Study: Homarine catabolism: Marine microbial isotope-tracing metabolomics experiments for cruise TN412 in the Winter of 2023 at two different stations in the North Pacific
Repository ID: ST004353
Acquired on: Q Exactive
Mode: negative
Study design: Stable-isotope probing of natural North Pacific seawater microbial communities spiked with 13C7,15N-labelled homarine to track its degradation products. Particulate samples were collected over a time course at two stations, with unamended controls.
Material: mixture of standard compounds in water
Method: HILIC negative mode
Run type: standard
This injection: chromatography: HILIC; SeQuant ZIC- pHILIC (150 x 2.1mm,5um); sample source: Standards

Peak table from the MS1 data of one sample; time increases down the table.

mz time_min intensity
283.264 13.93 9.5e4
122.071 13.93 5.5e4
180.077 13.93 4.8e4
154.061 13.93 4.6e4
61.001 13.95 2.7e5
166.061 13.95 9.1e4
107.037 13.95 6.2e4
169.051 13.95 6.0e4
117.019 13.95 5.7e4
93.045 13.95 4.6e4
76.003 13.96 5.8e4
447.992 13.98 6.8e4
188.954 13.98 4.7e4
101.060 13.99 1.1e5
256.947 13.99 6.5e4
207.953 13.99 4.7e4
179.057 14.01 5.9e4
200.057 14.01 4.2e4
180.077 14.04 4.2e4
73.016 14.05 5.3e4
76.990 14.10 3.3e5
92.032 14.10 7.6e4
210.059 14.13 1.3e5
72.992 14.13 5.9e4
119.035 14.13 5.8e4
96.019 14.13 5.7e4
93.019 14.13 5.4e4
283.638 14.13 4.8e4
131.043 14.13 4.1e4
61.036 14.15 7.4e4
61.027 14.15 7.0e4
283.630 14.15 4.4e4
117.020 14.16 7.1e4
137.054 14.16 4.9e4
159.030 14.16 4.6e4
199.073 14.16 4.4e4
167.057 14.16 4.3e4
230.105 14.16 4.1e4
96.044 14.16 3.9e4
282.020 14.18 1.9e5
120.019 14.18 9.4e4
135.030 14.18 7.3e4
188.094 14.18 5.8e4
212.017 14.21 5.3e4
212.132 14.21 4.8e4
78.918 14.21 3.9e4
141.001 14.22 1.1e5
587.018 14.22 7.6e4
148.112 14.24 4.8e4
237.124 14.27 5.5e4
112.998 14.29 5.3e4
157.011 14.29 4.8e4
61.004 14.29 4.8e4
80.916 14.32 4.4e4
283.630 14.32 4.0e4
206.952 14.35 1.5e5
122.071 14.36 4.4e4
61.017 14.38 2.2e5
61.027 14.39 7.1e4
150.959 14.39 5.0e4
208.950 14.41 5.7e4
212.237 14.41 4.2e4
89.023 14.42 4.4e4
169.051 14.42 4.1e4
176.046 14.47 3.9e4
107.037 14.49 6.7e4
272.924 14.49 5.2e4
237.089 14.49 4.3e4
100.003 14.49 4.1e4
207.953 14.49 4.0e4
188.057 14.53 8.2e4
143.035 14.53 6.3e4
176.082 14.53 5.2e4
176.057 14.53 5.1e4
73.016 14.53 5.0e4
164.057 14.53 4.2e4
137.054 14.53 4.0e4
97.003 14.53 3.9e4
214.080 14.55 1.7e5
112.998 14.55 5.3e4
230.897 14.55 4.2e4
232.895 14.56 4.8e4
149.962 14.56 4.1e4
107.037 14.59 6.1e4
242.905 14.59 4.4e4
126.030 14.59 4.1e4
226.927 14.61 1.3e5
114.925 14.61 1.1e5
61.027 14.61 7.3e4
71.013 14.62 1.3e5
309.507 14.62 8.7e4
94.963 14.62 4.8e4
190.940 14.64 1.0e5
228.924 14.64 7.2e4
284.918 14.64 7.1e4
187.946 14.66 4.6e4
286.915 14.66 4.3e4
135.944 14.67 1.6e5
213.074 14.69 1.7e5
263.476 14.69 9.2e4
117.020 14.69 8.5e4
742.069 14.70 1.3e5
527.958 14.72 1.2e5
61.027 14.72 7.6e4
211.912 14.72 5.0e4
148.112 14.72 4.6e4
168.980 14.73 5.0e4
272.924 14.73 5.0e4
199.062 14.73 4.2e4
222.930 14.75 4.3e4
162.066 14.76 3.5e5
147.067 14.76 3.3e5
175.062 14.76 3.2e5
124.051 14.76 3.1e5
121.040 14.76 2.6e5
186.078 14.76 2.5e5
172.062 14.76 2.5e5
93.008 14.76 2.4e5
119.024 14.76 2.4e5
177.078 14.76 2.1e5
116.024 14.76 2.1e5
160.051 14.76 2.0e5
135.067 14.76 1.9e5
173.083 14.76 1.9e5
146.071 14.76 1.9e5
144.056 14.76 1.8e5
187.062 14.76 1.7e5
202.073 14.76 1.7e5
198.078 14.76 1.6e5
216.089 14.76 1.5e5
173.046 14.76 1.4e5
100.985 14.76 1.3e5
201.078 14.76 1.3e5
178.061 14.76 1.3e5
200.094 14.76 1.3e5
179.057 14.76 1.1e5
139.050 14.76 1.1e5
110.043 14.76 1.1e5
185.083 14.76 1.0e5
161.083 14.76 1.0e5
205.073 14.76 1.0e5
184.062 14.76 9.9e4
96.008 14.76 9.7e4
158.046 14.76 9.5e4
127.050 14.76 9.2e4
210.078 14.76 9.1e4
94.003 14.76 9.0e4
174.078 14.76 8.8e4
204.089 14.76 8.7e4
151.062 14.76 8.5e4
117.020 14.76 8.4e4
176.082 14.76 8.1e4
156.942 14.76 8.1e4
200.057 14.76 7.9e4
164.082 14.76 7.7e4
196.062 14.76 7.6e4
228.089 14.76 7.5e4
155.035 14.76 7.5e4
169.051 14.76 7.2e4
154.061 14.76 7.1e4
203.093 14.76 7.0e4
158.072 14.76 7.0e4
147.030 14.76 6.2e4
158.035 14.76 6.2e4
188.094 14.76 6.1e4
149.035 14.76 6.0e4
199.073 14.76 5.7e4
230.105 14.76 5.6e4
211.073 14.76 5.6e4
80.916 14.76 4.6e4
176.057 14.76 4.6e4
103.029 14.76 4.3e4
110.035 14.78 3.1e5
65.997 14.78 3.0e5
108.019 14.78 3.0e5
189.078 14.78 2.3e5
149.046 14.78 2.0e5
125.035 14.78 1.9e5
69.008 14.78 1.6e5
161.046 14.78 1.6e5
108.056 14.78 1.4e5
166.061 14.78 1.4e5
84.019 14.78 1.3e5
111.019 14.78 1.3e5
160.062 14.78 1.1e5
190.073 14.78 1.1e5
98.035 14.78 1.1e5
113.034 14.78 1.0e5
94.040 14.78 9.2e4
123.019 14.78 9.2e4
110.024 14.78 7.0e4
193.073 14.78 6.4e4
151.050 14.78 6.3e4
126.030 14.78 5.4e4
176.046 14.78 5.0e4
115.014 14.78 3.9e4
87.044 14.81 1.9e5
256.947 14.81 6.7e4
76.003 14.84 7.0e4
149.035 14.89 4.5e4
